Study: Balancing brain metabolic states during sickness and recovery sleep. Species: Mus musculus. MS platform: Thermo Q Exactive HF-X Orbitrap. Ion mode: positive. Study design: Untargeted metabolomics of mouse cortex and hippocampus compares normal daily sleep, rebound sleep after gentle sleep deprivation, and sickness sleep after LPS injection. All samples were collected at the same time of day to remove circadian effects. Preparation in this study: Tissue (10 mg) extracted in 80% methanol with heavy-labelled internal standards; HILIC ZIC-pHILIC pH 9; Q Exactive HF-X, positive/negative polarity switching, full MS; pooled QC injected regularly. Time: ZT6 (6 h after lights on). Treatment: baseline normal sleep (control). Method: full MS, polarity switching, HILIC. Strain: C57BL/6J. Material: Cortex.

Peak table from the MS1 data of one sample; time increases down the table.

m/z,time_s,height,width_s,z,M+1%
440.786,977,3.4e5,11,-,-
81.988,977,2.9e5,17,-,-
574.637,977,2.7e5,11,-,-
98.926,977,2.6e5,14,-,-
510.664,977,2.6e5,11,-,-
392.793,977,2.5e5,16,-,-
314.787,978,5.1e6,11,1,2
338.832,978,2.2e6,11,-,-
638.700,978,9.5e5,10,-,-
438.788,978,9.3e5,11,-,-
372.752,978,7.6e5,11,-,-
234.840,978,6.9e5,12,-,-
476.744,978,5.9e5,11,-,-
508.666,978,4.2e5,10,-,-
288.007,978,2.7e5,17,-,-
370.754,979,2.0e6,11,-,-
376.787,979,1.4e6,10,-,-
452.699,979,1.1e6,10,-,-
243.981,979,9.6e5,17,-,-
414.743,979,6.5e5,10,-,-
454.697,979,5.3e5,10,-,-
538.744,979,5.2e5,11,-,-
676.656,979,5.2e5,10,1,30
378.785,979,4.3e5,10,-,-
590.611,979,4.2e5,10,-,-
576.700,979,4.1e5,10,1,29
278.830,979,4.1e5,10,-,-
94.922,979,4.0e5,10,-,-
232.040,979,4.0e5,19,-,-
640.698,979,4.0e5,11,-,-
514.700,979,3.8e5,10,-,-
368.748,979,3.7e5,15,-,-
552.655,979,3.1e5,10,-,-
416.741,979,3.0e5,9,-,-
478.742,979,2.7e5,11,-,-
194.085,980,2.5e6,14,-,-
176.973,980,4.8e5,8,-,-
592.609,980,2.9e5,10,-,-
176.871,982,2.4e5,7,-,-
504.662,983,4.3e5,12,-,-
252.049,983,4.2e5,21,-,-
466.707,983,3.1e5,14,-,-
560.629,983,2.6e5,12,-,-
366.750,984,1.1e6,16,-,-
490.751,984,6.3e5,16,-,-
330.793,984,5.8e5,16,-,-
422.717,984,5.0e5,15,-,-
132.088,984,4.9e5,18,-,-
590.707,984,3.2e5,15,-,-
428.751,984,3.2e5,15,-,-
690.663,984,3.2e5,12,-,-
290.839,985,4.3e6,19,-,-
328.794,985,2.1e6,17,-,-
390.795,985,8.2e5,17,-,-
542.714,987,1.1e6,8,-,-
292.837,987,9.8e5,19,-,-
642.670,987,4.5e5,9,-,-
544.712,987,3.2e5,9,-,-
794.589,987,2.9e5,7,-,-
504.758,988,1.5e6,8,-,-
254.881,988,1.1e6,21,-,-
506.756,988,3.6e5,9,-,-
756.634,988,3.5e5,7,-,-
718.678,988,3.3e5,8,-,-
135.102,990,2.4e6,9,-,-
466.802,990,2.0e6,9,-,-
526.740,990,5.7e5,8,-,-
680.722,990,5.0e5,8,-,-
468.800,990,4.3e5,9,-,-
314.819,990,2.5e5,10,-,-
194.085,991,3.3e6,10,-,-
274.865,991,1.7e6,8,-,-
642.766,991,8.7e5,8,-,-
488.784,991,8.7e5,9,-,-
702.704,991,3.9e5,7,-,-
510.766,991,2.5e5,7,-,-
428.847,992,2.9e6,9,1,3
132.102,992,2.1e6,6,-,-
450.828,992,1.3e6,9,-,-
664.748,992,4.4e5,8,-,-
472.810,992,3.9e5,7,-,-
277.095,992,3.8e5,27,-,-
296.847,992,3.1e5,8,-,-
818.730,992,3.0e5,8,-,-
276.863,992,2.7e5,8,-,-
236.909,993,2.8e6,12,-,-
604.810,993,1.1e6,9,-,-
626.792,993,8.1e5,8,-,-
258.891,993,4.3e5,11,-,-
648.774,993,2.6e5,10,-,-
212.089,993,2.5e5,26,-,-
412.873,994,2.1e6,20,-,-
566.854,994,1.1e6,36,-,-
434.855,994,5.2e5,14,-,-
780.774,994,3.9e5,9,-,-
802.757,994,3.4e5,8,-,-
390.891,995,2.7e6,24,1,3
176.966,995,5.3e5,6,-,-
176.967,995,4.7e5,6,-,-
176.965,995,2.8e5,8,-,-
588.836,996,1.3e6,23,-,-
764.801,996,5.1e5,21,-,-
610.818,997,3.8e5,20,-,-
104.071,999,5.2e6,33,-,-
135.102,999,2.9e6,11,-,-
124.097,999,2.7e6,152,-,-
114.066,999,2.7e6,68,-,-
132.102,999,2.2e6,12,-,-
143.107,999,1.4e6,491,-,-
176.990,1000,5.6e5,11,-,-
196.002,1000,4.6e5,154,-,-
786.783,1000,2.6e5,14,-,-
220.935,1001,9.0e5,35,-,-
742.818,1001,7.3e5,43,-,-
176.967,1001,6.9e5,10,-,-
212.089,1001,4.5e5,15,-,-
193.993,1001,2.6e5,16,-,-
176.974,1002,1.3e6,6,-,-
176.977,1002,5.6e5,5,-,-
308.091,1004,6.5e5,152,-,-
374.917,1008,5.1e6,115,-,-
158.961,1008,2.3e6,19,-,-
572.862,1008,9.6e5,38,-,-
748.828,1008,3.8e5,44,-,-
217.107,1009,2.5e6,226,-,-
98.984,1009,1.0e6,10,-,-
396.899,1009,9.9e5,45,-,-
135.101,1014,2.7e6,14,-,-
132.102,1014,2.2e6,12,-,-
214.927,1015,4.7e6,35,-,-
195.088,1015,4.2e5,176,-,-
176.989,1017,5.0e5,23,-,-
176.974,1018,9.7e5,8,-,-
176.978,1018,2.8e5,10,-,-
178.975,1019,9.9e5,33,-,-
176.990,1021,6.7e5,43,-,-
132.102,1023,2.2e6,7,-,-
193.993,1023,2.4e5,18,-,-
726.846,1024,1.0e6,105,1,6
176.967,1026,6.4e5,30,-,-
212.089,1026,4.4e5,37,-,-
902.810,1026,4.2e5,62,-,-
352.922,1026,3.3e5,38,-,-
194.084,1027,4.6e6,47,-,-
118.061,1027,3.4e5,19,-,-
122.081,1028,2.9e6,9,-,-
550.881,1029,2.8e6,144,-,-
176.967,1030,6.9e5,16,-,-
135.102,1032,2.5e6,19,-,-
104.071,1033,4.5e6,21,-,-
217.998,1035,3.9e6,148,-,-
132.102,1035,2.4e6,15,-,-
212.090,1035,4.7e5,25,-,-
195.001,1035,3.8e5,154,-,-
122.081,1036,2.6e6,23,-,-
352.923,1036,2.9e5,12,-,-
352.945,1037,2.5e5,100,-,-
135.102,1039,2.5e6,17,-,-
132.102,1041,2.3e6,12,-,-
280.993,1042,8.6e5,159,-,-
176.976,1044,7.4e5,121,-,-
176.967,1044,6.8e5,15,-,-
212.101,1044,5.1e5,132,-,-
194.003,1044,3.0e5,126,-,-
352.948,1045,3.3e5,118,-,-
98.984,1049,1.2e6,51,-,-
212.089,1049,4.2e5,24,-,-
352.923,1049,3.3e5,21,-,-
750.788,1049,2.5e5,98,-,-
194.084,1052,4.7e6,14,-,-
104.071,1052,4.2e6,3,-,-
114.066,1053,2.4e6,23,1,5
352.882,1054,2.6e5,121,-,-
135.102,1056,2.4e6,9,-,-
880.826,1057,7.7e5,132,1,8
193.993,1057,2.8e5,35,-,-
194.084,1061,4.6e6,11,-,-
176.953,1061,6.9e5,56,-,-
158.961,1063,2.7e6,104,-,-
86.060,1064,1.2e6,37,-,-
130.050,1065,1.9e6,76,-,-
193.994,1065,3.2e5,15,-,-
114.066,1066,2.3e6,56,-,-
122.081,1070,2.7e6,8,-,-
135.102,1070,2.5e6,11,-,-
98.984,1072,1.1e6,9,-,-
415.931,1074,3.2e5,138,-,-
104.071,1075,4.6e6,33,-,-
124.087,1075,8.2e5,68,-,-
176.967,1075,7.0e5,23,-,-
132.102,1076,2.2e6,19,-,-
353.938,1077,1.1e6,141,-,-
135.101,1080,2.4e6,8,-,-
212.089,1080,5.1e5,21,-,-
352.923,1080,3.3e5,46,-,-
193.993,1080,2.9e5,21,-,-
193.976,1082,2.7e5,144,-,-
176.989,1084,6.2e5,6,-,-
88.232,1084,4.4e5,143,-,-
88.233,1084,3.3e5,143,-,-
354.939,1085,1.0e6,142,-,-
176.974,1086,1.0e6,11,-,-
212.098,1086,9.8e5,5,-,-
194.001,1086,6.0e5,5,-,-
904.771,1086,4.7e5,118,-,-
392.915,1088,3.2e5,125,-,-
98.984,1089,1.2e6,53,-,-
176.991,1089,6.7e5,14,-,-
530.903,1089,3.3e5,134,-,-
239.967,1089,2.8e5,157,-,-
86.060,1091,1.1e6,53,1,8
212.090,1091,4.9e5,14,-,-
135.101,1093,2.7e6,14,-,-
176.967,1093,7.5e5,41,-,-
212.089,1093,5.5e5,36,-,-
352.923,1093,3.8e5,47,-,-
194.084,1094,5.2e6,59,-,-
104.071,1094,4.3e6,11,-,-
122.081,1094,2.7e6,37,-,-
132.102,1094,2.4e6,9,-,-
176.951,1098,6.1e5,30,-,-
728.806,1098,5.2e5,125,-,-
193.975,1098,2.5e5,157,-,-
171.113,1099,3.0e6,261,-,-
178.975,1099,1.1e6,122,-,-
574.839,1099,2.7e5,80,-,-
104.071,1100,4.6e6,17,1,5
199.987,1100,1.2e6,147,-,-
239.139,1104,3.1e6,149,-,-
176.967,1104,7.8e5,32,-,-
212.089,1104,4.9e5,10,-,-
212.069,1104,4.3e5,26,-,-
352.879,1104,2.5e5,52,-,-
214.091,1106,2.8e6,165,1,8
212.089,1109,4.5e5,11,-,-
135.101,1110,2.9e6,17,-,-
529.902,1111,3.2e5,118,-,-
704.862,1112,2.2e6,135,-,-
552.844,1112,1.7e6,138,-,-
550.868,1114,9.6e5,136,-,-
212.089,1114,5.0e5,23,-,-
352.922,1114,3.9e5,27,-,-
193.993,1114,2.9e5,29,-,-
158.961,1115,2.8e6,29,-,-
176.967,1116,6.6e5,11,-,-
212.090,1117,4.9e5,26,-,-
122.081,1119,2.6e6,9,-,-
101.060,1120,8.5e5,410,-,-
196.080,1120,2.6e5,156,-,-
374.905,1121,4.6e5,139,-,-
124.097,1123,2.7e6,60,-,-
176.967,1123,6.8e5,21,-,-
410.946,1123,2.7e5,51,-,-
193.993,1123,2.7e5,27,-,-
152.128,1124,1.6e6,97,-,-
136.022,1124,1.5e6,269,-,-
115.075,1124,1.3e6,349,-,-
728.823,1124,6.9e5,59,-,-
257.977,1124,4.2e5,158,-,-
213.095,1124,4.0e5,161,-,-
352.923,1125,3.4e5,24,-,-
904.784,1125,3.2e5,38,-,-
352.947,1125,2.9e5,25,-,-
160.133,1125,2.7e5,120,-,-
143.107,1126,1.6e6,76,-,-
176.990,1127,6.5e5,24,-,-
177.974,1128,9.3e5,154,-,-
113.060,1128,3.5e5,182,-,-
352.948,1129,3.1e5,16,-,-
176.976,1132,5.9e5,19,-,-
176.974,1133,1.2e6,6,-,-
212.098,1133,1.1e6,6,-,-
369.961,1133,9.1e5,141,-,-
259.966,1133,7.0e5,116,-,-
194.001,1133,6.6e5,6,-,-
176.977,1133,5.5e5,6,-,-
214.099,1133,4.3e5,162,-,-
212.101,1133,4.3e5,5,-,-
130.050,1134,1.9e6,7,-,-
393.919,1134,4.6e5,79,-,-
726.831,1134,2.5e5,70,-,-
122.081,1135,2.4e6,10,-,-
98.984,1135,1.2e6,12,-,-
176.991,1135,5.8e5,21,-,-
411.917,1135,4.0e5,139,-,-
213.098,1136,4.9e6,167,-,-
135.101,1136,2.7e6,34,-,-
132.102,1136,2.2e6,21,-,-
235.966,1136,1.6e6,98,-,-
552.857,1136,1.5e6,85,-,-
376.893,1136,1.2e6,97,-,-
536.884,1136,4.2e5,135,-,-
212.071,1136,4.2e5,59,-,-
86.060,1137,1.1e6,5,-,-
193.993,1137,2.4e5,12,-,-
176.968,1138,5.6e5,9,-,-
124.097,1139,2.5e6,14,-,-
152.128,1139,1.5e6,6,-,-
394.891,1139,1.0e6,144,-,-
217.180,1139,3.3e5,178,-,-
118.086,1141,5.6e6,16,-,-
86.060,1141,1.2e6,350,-,-
130.050,1142,1.7e6,111,-,-
97.065,1142,3.2e5,130,-,-
130.050,1143,1.7e6,10,-,-
129.091,1143,1.1e6,196,1,5
574.826,1143,3.9e5,31,-,-
194.084,1144,4.4e6,10,-,-
119.040,1144,4.3e5,49,-,-
253.964,1144,3.4e5,30,-,-
398.875,1144,3.0e5,55,-,-
212.121,1145,4.0e5,28,-,-
111.080,1145,3.8e5,183,-,-
104.071,1146,4.3e6,28,-,-
136.022,1146,1.3e6,134,-,-
396.899,1146,4.5e5,22,-,-
143.040,1147,4.8e5,66,-,-
212.089,1147,4.3e5,19,-,-
123.040,1147,4.1e5,165,-,-
212.102,1147,3.4e5,5,-,-
271.975,1147,3.1e5,58,-,-
198.953,1150,5.7e6,13,-,-
220.935,1150,8.2e5,19,-,-
194.085,1151,4.1e6,8,-,-
122.081,1151,2.7e6,29,-,-
254.948,1151,7.3e5,41,-,-
236.938,1151,5.0e5,59,-,-
374.894,1151,2.7e5,17,-,-
104.071,1152,4.2e6,44,-,-
223.064,1152,1.4e6,11,1,6
400.244,1152,2.5e5,14,-,-
161.096,1153,7.8e5,15,1,10
201.149,1153,4.0e5,11,-,-
234.185,1154,7.4e5,11,1,24
416.873,1154,3.4e5,23,-,-
365.207,1154,2.9e5,13,-,-
230.248,1154,2.5e5,11,-,-
132.102,1155,3.2e6,25,1,6
228.196,1155,1.1e6,13,1,16
220.133,1155,3.7e5,11,-,-
276.930,1157,6.9e5,19,-,-
327.253,1159,3.9e6,11,1,19
488.394,1159,3.5e6,11,1,28
224.201,1159,8.1e5,10,1,14
419.315,1159,6.1e5,11,1,24
310.310,1159,4.7e5,10,-,-
680.480,1159,4.5e5,10,1,46
282.279,1159,4.3e5,10,-,-
275.175,1159,4.2e5,10,-,-
284.295,1159,3.6e5,10,-,-
321.315,1159,2.8e5,9,-,-
229.180,1159,2.7e5,13,-,-
194.154,1159,2.6e5,13,-,-
212.164,1159,2.5e5,11,-,-
544.457,1160,5.6e6,8,1,33
355.284,1160,5.2e6,10,1,21
647.458,1160,1.9e6,7,1,41
663.453,1160,1.7e6,9,1,54
247.180,1160,1.5e6,9,1,13
233.190,1160,1.5e6,9,1,18
383.315,1160,1.4e6,9,1,27
572.488,1160,1.3e6,7,1,30
191.086,1160,6.4e5,8,-,-
250.180,1160,6.1e5,11,1,17
228.232,1160,5.8e5,9,-,-
200.201,1160,5.0e5,8,-,-
172.170,1160,3.9e5,10,-,-
236.074,1160,3.5e5,9,-,-
222.185,1160,3.2e5,7,-,-
447.347,1160,3.1e5,13,-,-
205.159,1160,3.1e5,14,-,-
186.185,1160,3.1e5,9,-,-
256.263,1160,2.9e5,10,-,-
210.185,1160,2.8e5,11,-,-
521.381,1160,2.8e5,10,-,-
249.196,1161,4.9e5,10,1,15
219.047,1161,4.2e5,9,-,-
191.143,1161,3.0e5,9,-,-
144.982,1162,2.6e6,72,-,-
124.087,1162,2.0e6,15,-,-
250.988,1162,1.2e6,8,-,-
146.980,1162,1.0e6,56,-,-
268.014,1162,3.1e5,10,-,-
311.164,1162,2.7e5,9,-,-
261.196,1162,2.6e5,11,-,-
122.096,1163,6.1e5,13,-,-
194.085,1164,2.2e6,14,-,-
195.113,1169,4.7e5,14,-,-
128.107,1173,5.0e6,26,-,-
239.139,1174,2.8e6,39,-,-
124.087,1174,2.1e6,10,-,-
135.102,1176,2.9e6,35,-,-
202.180,1184,5.2e5,58,1,11
98.071,1186,1.0e6,5,-,-
112.087,1186,4.3e5,5,-,-
101.071,1186,3.7e5,5,-,-
122.071,1186,2.6e5,6,-,-
902.816,1191,1.2e6,40,1,63
876.801,1191,3.9e5,34,1,59
85.076,1193,4.7e5,7,-,-
